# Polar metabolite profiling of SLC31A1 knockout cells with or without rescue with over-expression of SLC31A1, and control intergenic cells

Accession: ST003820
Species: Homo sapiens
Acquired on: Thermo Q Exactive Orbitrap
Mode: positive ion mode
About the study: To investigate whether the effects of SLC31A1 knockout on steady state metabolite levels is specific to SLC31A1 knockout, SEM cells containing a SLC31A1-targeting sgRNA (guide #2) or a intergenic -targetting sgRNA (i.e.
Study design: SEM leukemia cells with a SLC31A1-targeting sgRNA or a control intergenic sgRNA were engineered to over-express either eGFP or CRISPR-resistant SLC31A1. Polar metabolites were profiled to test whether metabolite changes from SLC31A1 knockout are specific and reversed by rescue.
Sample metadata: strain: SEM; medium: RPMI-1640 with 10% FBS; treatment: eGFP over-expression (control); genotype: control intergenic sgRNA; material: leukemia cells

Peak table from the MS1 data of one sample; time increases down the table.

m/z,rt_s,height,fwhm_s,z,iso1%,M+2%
182.092,258,2.1e6,22,-,-,-
223.119,258,2.1e6,8,-,-,-
183.088,258,2.0e6,19,-,-,-
145.097,258,1.9e6,6,-,-,-
116.082,258,1.9e6,19,-,-,-
113.082,258,1.8e6,19,-,-,-
158.092,258,1.8e6,22,-,-,-
142.061,258,1.7e6,8,-,-,-
238.130,258,1.6e6,21,-,-,-
222.098,258,1.5e6,19,-,-,-
180.077,258,1.4e6,19,-,-,-
141.102,258,1.4e6,6,-,-,-
213.098,258,1.3e6,22,-,-,-
221.115,258,1.2e6,22,-,-,-
199.119,258,1.2e6,19,-,-,-
198.098,258,9.8e5,24,-,-,-
146.092,258,9.6e5,17,-,-,-
157.108,258,9.3e5,8,-,-,-
117.102,258,8.5e5,10,-,-,-
154.061,258,8.3e5,10,-,-,-
75.055,258,7.7e5,16,-,-,-
130.061,258,5.9e5,29,-,-,-
143.093,258,4.9e5,13,-,-,-
205.108,259,3.2e6,6,-,-,-
129.102,259,3.0e6,8,-,-,-
164.082,259,2.9e6,22,-,-,-
117.066,259,2.7e6,17,-,-,-
195.088,259,2.6e6,19,-,-,-
139.087,259,2.5e6,22,-,-,-
236.114,259,2.3e6,22,-,-,-
225.069,259,2.3e6,8,-,-,-
222.135,259,2.1e6,22,-,-,-
180.088,259,2.1e6,24,-,-,-
168.077,259,2.0e6,22,-,-,-
185.103,259,1.7e6,19,-,-,-
219.124,259,1.7e6,13,-,-,-
192.088,259,1.6e6,22,-,-,-
221.103,259,1.6e6,22,-,-,-
172.108,259,1.5e6,21,-,-,-
248.114,259,1.5e6,21,-,-,-
194.092,259,1.5e6,10,-,-,-
171.087,259,1.4e6,19,-,-,-
294.054,259,1.4e6,8,-,-,-
137.071,259,1.4e6,22,-,-,-
181.072,259,1.4e6,11,-,-,-
210.098,259,1.4e6,22,-,-,-
263.125,259,1.3e6,24,-,-,-
234.098,259,1.3e6,24,-,-,-
207.088,259,1.3e6,22,-,-,-
219.099,259,1.2e6,22,-,-,-
139.061,259,1.0e6,24,-,-,-
176.082,259,1.0e6,21,-,-,-
190.097,259,9.8e5,10,-,-,-
169.072,259,9.7e5,8,-,-,-
153.102,259,9.5e5,11,-,-,-
260.125,259,9.1e5,30,-,-,-
252.109,259,8.5e5,25,-,-,-
231.124,259,8.3e5,30,-,-,-
233.103,259,8.2e5,16,-,-,-
237.098,259,8.1e5,13,-,-,-
261.109,259,7.9e5,43,-,-,-
251.114,259,7.8e5,30,-,-,-
231.099,259,7.6e5,24,-,-,-
203.129,259,7.4e5,13,-,-,-
189.077,259,7.3e5,24,-,-,-
219.088,259,7.2e5,13,-,-,-
301.140,259,6.2e5,14,-,-,-
243.099,259,5.9e5,22,-,-,-
210.087,259,5.9e5,16,-,-,-
220.083,259,5.4e5,14,-,-,-
159.066,259,5.3e5,25,-,-,-
151.106,259,4.7e5,11,-,-,-
138.077,259,4.7e5,13,-,-,-
116.071,259,4.5e5,5,-,-,-
198.135,259,4.3e5,5,-,-,-
335.106,263,9.0e5,35,-,-,-
474.010,264,8.4e5,60,-,-,-
157.061,266,2.6e6,44,1,10,-
457.202,269,4.2e5,25,-,-,-
338.342,269,3.8e5,36,-,-,-
286.066,272,2.0e6,21,-,-,-
257.077,272,1.3e6,65,-,-,-
136.039,272,8.1e5,122,-,-,-
341.037,272,7.1e5,24,-,-,-
300.065,272,7.1e5,38,-,-,-
323.081,272,5.8e5,40,-,-,-
254.096,272,4.3e5,55,-,-,-
286.075,272,4.1e5,43,-,-,-
354.123,274,2.0e6,11,-,-,-
164.082,277,3.1e6,6,-,-,-
209.103,277,3.1e6,6,-,-,-
197.103,277,3.1e6,6,-,-,-
139.087,277,3.1e6,6,-,-,-
205.108,277,3.1e6,6,-,-,-
195.124,277,3.0e6,6,-,-,-
195.088,277,3.0e6,6,-,-,-
117.066,277,3.0e6,6,-,-,-
218.104,277,3.0e6,6,-,-,-
184.108,277,2.9e6,6,-,-,-
178.097,277,2.9e6,6,-,-,-
131.081,277,2.8e6,6,-,-,-
145.097,277,2.7e6,6,-,-,-
141.077,277,2.7e6,6,-,-,-
234.135,277,2.6e6,6,-,-,-
182.092,277,2.6e6,6,-,-,-
180.113,277,2.6e6,6,-,-,-
102.066,277,2.6e6,6,-,-,-
189.113,277,2.6e6,6,-,-,-
153.077,277,2.5e6,14,-,-,-
144.113,277,2.5e6,6,-,-,-
183.088,277,2.4e6,6,-,-,-
259.130,277,2.4e6,6,-,-,-
168.077,277,2.3e6,6,-,-,-
211.119,277,2.3e6,6,-,-,-
216.124,277,2.3e6,6,-,-,-
223.119,277,2.2e6,6,-,-,-
236.114,277,2.2e6,6,-,-,-
116.082,277,2.1e6,6,-,-,-
245.114,277,2.1e6,6,-,-,-
222.135,277,2.1e6,6,-,-,-
113.082,277,2.0e6,6,-,-,-
247.130,277,2.0e6,6,-,-,-
177.077,277,1.9e6,6,-,-,-
219.124,277,1.9e6,6,-,-,-
244.119,277,1.9e6,6,-,-,-
173.082,277,1.9e6,6,-,-,-
221.103,277,1.9e6,6,-,-,-
172.108,277,1.8e6,6,-,-,-
155.081,277,1.8e6,32,-,-,-
233.115,277,1.8e6,6,-,-,-
238.130,277,1.8e6,8,-,-,-
158.092,277,1.8e6,6,-,-,-
214.109,277,1.8e6,6,-,-,-
162.103,277,1.7e6,6,-,-,-
222.098,277,1.7e6,6,-,-,-
142.061,277,1.7e6,6,-,-,-
246.135,277,1.7e6,6,-,-,-
224.114,277,1.7e6,6,-,-,-
248.114,277,1.6e6,6,-,-,-
243.135,277,1.6e6,6,-,-,-
192.088,277,1.6e6,11,-,-,-
196.108,277,1.6e6,6,-,-,-
185.103,277,1.5e6,6,-,-,-
181.072,277,1.5e6,6,-,-,-
234.098,277,1.5e6,6,-,-,-
141.102,277,1.5e6,6,-,-,-
217.108,277,1.4e6,6,-,-,-
261.146,277,1.4e6,8,-,-,-
171.088,277,1.4e6,6,-,-,-
210.099,277,1.4e6,6,-,-,-
199.119,277,1.4e6,6,-,-,-
100.051,277,1.3e6,6,-,-,-
212.114,277,1.3e6,8,-,-,-
137.071,277,1.3e6,14,-,-,-
235.130,277,1.3e6,6,-,-,-
192.113,277,1.3e6,10,-,-,-
230.103,277,1.3e6,6,-,-,-
209.140,277,1.3e6,8,-,-,-
263.125,277,1.3e6,6,-,-,-
228.124,277,1.3e6,8,-,-,-
275.125,277,1.3e6,6,-,-,-
182.104,277,1.3e6,6,-,-,-
226.130,277,1.2e6,11,-,-,-
260.114,277,1.2e6,11,-,-,-
255.135,277,1.2e6,16,-,-,-
204.088,277,1.2e6,14,-,-,-
207.088,277,1.2e6,6,-,-,-
241.119,277,1.2e6,6,-,-,-
286.141,277,1.1e6,10,-,-,-
151.087,277,1.1e6,10,-,-,-
219.099,277,1.1e6,10,-,-,-
157.108,277,1.1e6,10,-,-,-
239.114,277,1.1e6,16,-,-,-
225.135,277,1.1e6,10,-,-,-
225.098,277,1.0e6,6,-,-,-
233.103,277,1.0e6,8,-,-,-
249.146,277,1.0e6,8,-,-,-
221.115,277,1.0e6,8,-,-,-
237.135,277,1.0e6,11,-,-,-
208.108,277,9.8e5,10,-,-,-
200.103,277,9.8e5,10,-,-,-
146.092,277,9.8e5,10,-,-,-
274.130,277,9.6e5,11,-,-,-
221.140,277,9.3e5,16,-,-,-
173.092,277,9.2e5,19,-,-,-
252.146,277,8.8e5,14,-,-,-
169.097,277,8.6e5,10,-,-,-
170.129,277,8.5e5,6,-,-,-
189.077,277,8.5e5,8,-,-,-
176.082,277,8.2e5,11,-,-,-
264.145,277,8.0e5,25,-,-,-
211.082,277,7.8e5,8,-,-,-
186.087,277,7.8e5,10,-,-,-
216.088,277,7.5e5,6,-,-,-
166.061,277,7.3e5,11,-,-,-
276.146,277,7.1e5,16,-,-,-
285.146,277,7.1e5,16,-,-,-
114.055,277,6.8e5,11,-,-,-
173.103,277,6.7e5,14,-,-,-
102.074,277,6.5e5,6,-,-,-
192.077,277,6.2e5,16,-,-,-
287.125,277,6.2e5,32,-,-,-
249.135,277,6.2e5,16,-,-,-
206.093,277,5.7e5,16,-,-,-
246.099,277,5.3e5,16,-,-,-
163.061,277,4.9e5,14,-,-,-
191.112,277,4.8e5,14,-,-,-
112.076,277,4.5e5,13,-,-,-
220.155,277,4.5e5,19,-,-,-
137.107,277,4.5e5,11,-,-,-
201.087,286,2.0e6,30,-,-,-
212.037,286,6.8e5,29,-,-,-
256.039,286,6.1e5,30,-,-,-
177.066,286,5.9e5,32,-,-,-
449.022,286,5.4e5,29,-,-,-
272.033,286,4.9e5,30,-,-,-
407.994,286,4.9e5,36,-,-,-
549.086,286,4.8e5,35,-,-,-
459.989,286,4.3e5,27,-,-,-
377.985,288,3.3e6,8,1,16,8
424.027,288,2.0e6,14,-,-,-
282.054,288,1.6e6,25,-,-,-
179.081,288,1.4e6,36,-,-,-
349.979,288,1.3e6,8,-,-,-
409.016,288,1.2e6,41,-,-,-
181.990,288,8.6e5,49,-,-,-
266.059,288,8.5e5,38,-,-,-
257.022,288,7.6e5,29,-,-,-
452.022,288,6.8e5,43,-,-,-
199.983,288,4.9e5,111,-,-,-
393.021,288,4.8e5,41,-,-,-
613.001,288,4.6e5,17,-,-,-
463.038,288,4.3e5,22,-,-,-
448.027,288,4.3e5,41,-,-,-
293.070,288,4.3e5,40,-,-,-
287.015,288,4.3e5,33,-,-,-
225.033,288,4.3e5,43,-,-,-
395.001,288,4.2e5,21,-,-,-
284.034,288,3.9e5,38,-,-,-
227.114,293,5.0e5,13,-,-,-
88.076,294,3.3e6,11,-,-,-
108.044,294,3.7e5,38,-,-,-
244.119,299,9.1e5,11,-,-,-
438.042,299,5.6e5,11,-,-,-
209.056,301,1.3e6,41,-,-,-
270.091,301,1.2e6,22,-,-,-
298.085,301,4.6e5,8,-,-,-
117.066,302,2.6e6,8,-,-,-
129.102,302,2.4e6,16,-,-,-
145.097,302,1.8e6,8,-,-,-
116.082,302,1.7e6,8,-,-,-
295.049,302,1.5e6,10,-,-,-
211.119,302,1.5e6,11,-,-,-
113.082,302,1.4e6,10,-,-,-
223.119,302,1.4e6,11,-,-,-
335.081,302,1.3e6,8,-,-,-
270.054,302,1.2e6,25,-,-,-
219.124,302,1.1e6,10,-,-,-
250.130,302,1.1e6,11,-,-,-
196.108,302,1.1e6,10,-,-,-
307.049,302,1.1e6,11,-,-,-
334.060,302,9.8e5,10,-,-,-
238.130,302,9.8e5,10,-,-,-
210.098,302,9.2e5,11,-,-,-
243.135,302,9.1e5,10,-,-,-
337.060,302,8.8e5,10,-,-,-
235.119,302,8.4e5,10,-,-,-
269.059,302,7.8e5,22,-,-,-
262.130,302,7.3e5,11,-,-,-
466.037,302,7.0e5,11,-,-,-
258.135,302,6.8e5,11,-,-,-
263.125,302,6.7e5,13,-,-,-
286.141,302,6.7e5,10,-,-,-
360.076,302,6.2e5,21,-,-,-
277.141,302,5.9e5,17,-,-,-
310.049,302,5.6e5,33,-,-,-
494.044,302,5.3e5,33,-,-,-
410.010,302,4.3e5,14,-,-,-
164.101,302,4.2e5,19,-,-,-
260.114,302,4.2e5,16,-,-,-
350.092,302,4.1e5,10,-,-,-
159.076,302,3.9e5,13,-,-,-
162.076,304,1.8e6,19,-,-,-
103.054,304,1.6e6,21,-,-,-
118.065,304,1.2e6,22,-,-,-
149.060,304,5.1e5,24,-,-,-
131.049,304,4.8e5,17,-,-,-
144.065,304,4.3e5,17,-,-,-
158.090,304,4.0e5,17,-,-,-
190.086,304,3.8e5,16,-,-,-
455.033,305,3.0e6,8,1,21,-
128.101,305,2.5e6,21,-,-,-
367.005,305,1.4e6,17,-,-,-
407.000,305,1.4e6,17,-,-,-
380.985,305,1.3e6,8,-,-,-
383.000,305,1.2e6,19,-,-,-
426.006,305,1.2e6,25,-,-,-
153.042,305,1.0e6,21,-,-,-
401.985,305,9.8e5,14,-,-,-
613.001,305,8.5e5,5,-,-,-
406.016,305,8.1e5,33,-,-,-
362.974,305,6.8e5,46,-,-,-
422.011,305,6.7e5,29,-,-,-
346.979,305,6.6e5,32,-,-,-
459.028,305,6.0e5,38,-,-,-
348.995,305,4.4e5,16,-,-,-
440.022,305,4.0e5,16,-,-,-
196.043,305,3.9e5,54,-,-,-
140.107,310,3.3e6,14,1,11,-
111.081,310,3.0e6,13,1,8,-
123.080,310,5.2e5,10,-,-,-
479.033,315,2.4e6,8,1,18,-
378.969,315,2.2e6,10,-,-,-
257.039,315,1.5e6,11,-,-,-
267.043,315,8.8e5,11,-,-,-
467.032,315,7.3e5,8,-,-,-
477.017,315,7.0e5,10,-,-,-
518.044,315,7.0e5,11,-,-,-
334.060,315,6.8e5,8,-,-,-
504.028,317,8.7e5,14,-,-,-
413.022,317,5.1e5,10,-,-,-
200.001,328,4.5e5,24,-,-,-
809.979,331,2.4e6,21,1,31,21
168.011,332,3.0e6,73,-,-,-
365.997,332,1.1e6,62,-,-,-
434.935,332,1.0e6,27,-,-,-
351.010,332,7.6e5,13,-,-,-
610.983,332,6.2e5,8,-,-,-
491.984,332,5.9e5,78,-,-,-
379.975,332,4.3e5,5,-,-,-
382.016,332,3.9e5,22,-,-,-
294.054,334,2.5e6,13,1,12,-
319.020,334,1.6e6,75,-,-,-
309.127,334,1.1e6,10,-,-,-
398.977,334,9.7e5,8,-,-,-
144.982,334,9.6e5,57,-,-,-
184.006,334,9.3e5,60,-,-,-
298.049,334,7.5e5,17,-,-,-
395.995,334,7.4e5,19,-,-,-
337.060,334,6.8e5,10,-,-,-
243.061,334,6.7e5,68,-,-,-
308.070,334,5.8e5,16,-,-,-
323.044,334,5.3e5,8,-,-,-
306.054,334,4.5e5,13,-,-,-
335.015,334,4.4e5,52,-,-,-
219.088,334,4.3e5,17,-,-,-
146.980,334,4.1e5,71,-,-,-
280.039,334,3.9e5,13,-,-,-
225.069,336,2.4e6,6,-,-,-
211.054,336,1.9e6,11,-,-,-
198.087,336,1.1e6,16,-,-,-
295.050,336,9.7e5,13,-,-,-
310.069,336,9.0e5,11,-,-,-
321.065,336,9.0e5,16,-,-,-
335.081,336,7.7e5,8,-,-,-
363.047,336,7.0e5,16,-,-,-
334.060,336,6.9e5,10,-,-,-
230.104,336,6.7e5,16,-,-,-
453.016,336,6.0e5,13,-,-,-
215.066,336,5.8e5,22,-,-,-
323.081,336,5.2e5,17,-,-,-
296.070,336,5.1e5,17,-,-,-
351.076,336,4.9e5,11,-,-,-
309.101,336,4.5e5,16,-,-,-
466.038,336,4.4e5,8,-,-,-
225.134,336,4.2e5,17,-,-,-
348.076,336,3.9e5,10,-,-,-
260.114,336,3.8e5,8,-,-,-
270.091,337,1.6e6,13,-,-,-
345.087,337,9.1e5,11,-,-,-
244.119,337,7.6e5,17,-,-,-
187.144,337,5.8e5,8,-,-,-
179.056,337,4.7e5,19,-,-,-
198.124,337,4.6e5,11,-,-,-
268.075,337,4.2e5,11,-,-,-
196.043,337,3.7e5,22,-,-,-
213.087,337,3.7e5,24,-,-,-
159.076,339,2.7e6,14,-,-,-
127.098,339,2.0e6,40,-,-,-
138.116,339,1.3e6,16,-,-,-
223.119,339,8.8e5,13,-,-,-
254.096,339,8.0e5,16,-,-,-
120.044,339,7.0e5,100,-,-,-
209.092,339,6.6e5,14,-,-,-
261.109,339,5.2e5,16,-,-,-
252.109,339,5.1e5,11,-,-,-
816.931,339,4.8e5,24,-,-,-
124.039,339,4.2e5,231,-,-,-
247.119,339,4.2e5,11,-,-,-
264.146,339,4.2e5,11,-,-,-
233.103,339,4.1e5,17,-,-,-
285.146,339,4.1e5,8,-,-,-
139.050,340,1.1e6,38,-,-,-
169.061,340,9.2e5,36,-,-,-
301.049,340,9.1e5,22,-,-,-
338.019,340,7.9e5,16,-,-,-
181.072,340,7.0e5,13,-,-,-
132.106,340,3.7e5,22,-,-,-
814.934,343,1.8e6,30,1,36,-
221.092,345,2.0e6,17,-,-,-
